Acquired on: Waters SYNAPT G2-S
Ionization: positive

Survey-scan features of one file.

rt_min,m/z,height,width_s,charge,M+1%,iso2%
1.32,799.949,4.5e3,10,-,-,-
1.32,646.897,4.1e3,10,-,-,-
1.32,339.960,4.1e3,13,-,-,-
1.32,644.900,3.9e3,11,-,-,-
1.32,829.887,3.9e3,7,-,-,-
1.32,377.933,3.4e3,12,-,-,-
1.32,906.993,3.4e3,5,-,-,-
1.32,506.956,3.3e3,10,-,-,-
1.32,433.894,3.2e3,11,-,-,-
1.32,751.942,2.6e3,7,-,-,-
1.32,847.029,2.5e3,8,-,-,-
1.32,809.903,2.5e3,8,-,-,-
1.32,435.891,2.4e3,13,-,-,-
1.32,811.896,2.4e3,8,-,-,-
1.32,823.973,2.3e3,10,-,-,-
1.32,845.035,2.3e3,9,-,-,-
1.32,855.904,2.2e3,7,-,-,-
1.32,985.940,2.1e3,6,-,-,-
1.32,1137.992,2.0e3,10,-,-,-
1.32,729.946,2.0e3,6,-,-,-
1.32,940.976,2.0e3,7,1,64,-
1.32,267.115,2.0e3,13,-,-,-
1.32,1008.953,1.9e3,5,-,-,-
1.32,1044.922,1.8e3,7,-,-,-
1.32,143.005,1.8e3,8,-,-,-
1.32,448.998,1.7e3,8,-,-,-
1.32,731.938,1.7e3,6,-,-,-
1.32,1185.980,1.7e3,5,-,-,-
1.32,550.968,1.6e3,11,-,-,-
1.32,1058.875,1.4e3,7,-,-,-
1.32,1032.932,1.3e3,8,-,-,-
1.32,1058.045,1.1e3,7,-,-,-
1.34,541.098,5.3e3,11,-,-,-
1.34,904.996,5.2e3,10,-,-,-
1.34,403.021,5.1e3,11,-,-,-
1.34,928.972,4.6e3,10,-,-,-
1.34,775.923,4.4e3,5,-,-,-
1.34,588.938,4.1e3,10,-,-,-
1.34,986.934,3.8e3,11,-,-,-
1.34,883.002,3.7e3,5,-,-,-
1.34,287.068,3.1e3,11,-,-,-
1.34,902.994,2.8e3,6,-,-,-
1.34,962.955,2.8e3,9,1,39,107
1.34,942.960,2.7e3,6,1,69,-
1.34,857.902,2.6e3,8,-,-,-
1.34,718.018,2.5e3,4,-,-,-
1.34,1046.931,2.2e3,7,-,-,-
1.34,289.095,2.1e3,12,-,-,-
1.34,614.032,2.1e3,9,-,-,-
1.34,837.079,2.0e3,10,-,-,-
1.34,520.933,1.8e3,7,-,-,-
1.34,460.978,1.8e3,7,-,-,-
1.34,1116.017,1.5e3,6,-,-,-
1.34,337.144,1.4e3,7,-,-,-
1.34,835.926,1.2e3,10,-,-,-
1.36,893.044,4.5e3,11,-,-,-
1.36,777.126,3.6e3,10,-,-,-
1.36,895.041,3.4e3,10,-,-,-
1.36,847.045,3.2e3,9,-,-,-
1.36,871.059,3.1e3,9,-,-,-
1.36,493.009,2.5e3,12,-,-,-
1.36,813.054,2.3e3,9,-,-,-
1.36,777.966,2.1e3,10,-,-,-
1.36,873.056,2.0e3,7,-,-,-
1.36,544.959,1.8e3,11,-,-,-
1.36,230.049,1.7e3,5,-,-,-
1.36,929.017,1.7e3,10,-,-,-
1.36,698.008,1.6e3,9,-,-,-
1.36,983.941,1.5e3,14,-,-,-
1.36,172.029,1.4e3,12,-,-,-
1.36,299.968,1.3e3,9,-,-,-
1.36,966.995,1.3e3,9,-,-,-
1.39,274.015,5.5e3,8,-,-,-
1.39,660.054,5.2e3,10,-,-,-
1.39,700.069,4.9e3,5,-,-,-
1.39,766.013,4.6e3,6,-,-,-
1.39,487.001,4.1e3,11,-,-,-
1.39,333.951,3.9e3,13,-,-,-
1.39,427.065,3.5e3,10,-,-,-
1.39,955.040,3.2e3,4,-,-,-
1.39,718.008,3.1e3,10,-,-,-
1.39,646.057,2.5e3,9,-,-,-
1.39,801.989,2.4e3,11,-,-,-
1.39,431.035,2.2e3,10,-,-,-
1.39,569.164,2.0e3,6,-,-,-
1.39,115.050,1.8e3,13,-,-,-
1.39,881.935,1.8e3,9,-,-,-
1.39,977.020,1.8e3,9,-,-,-
1.39,859.948,1.8e3,11,-,-,-
1.39,146.092,1.7e3,9,-,-,-
1.40,842.009,4.1e3,5,-,-,-
1.40,820.025,3.9e3,3,-,-,-
1.40,732.923,2.7e3,4,-,-,-
1.40,670.926,2.2e3,11,-,-,-
1.40,885.970,1.6e3,4,-,-,-
1.40,939.975,1.5e3,8,-,-,-
1.42,246.106,5.5e3,13,-,-,-
1.42,786.935,4.9e3,5,-,-,-
1.42,557.892,4.7e3,6,-,-,-
1.42,688.958,4.7e3,4,-,-,-
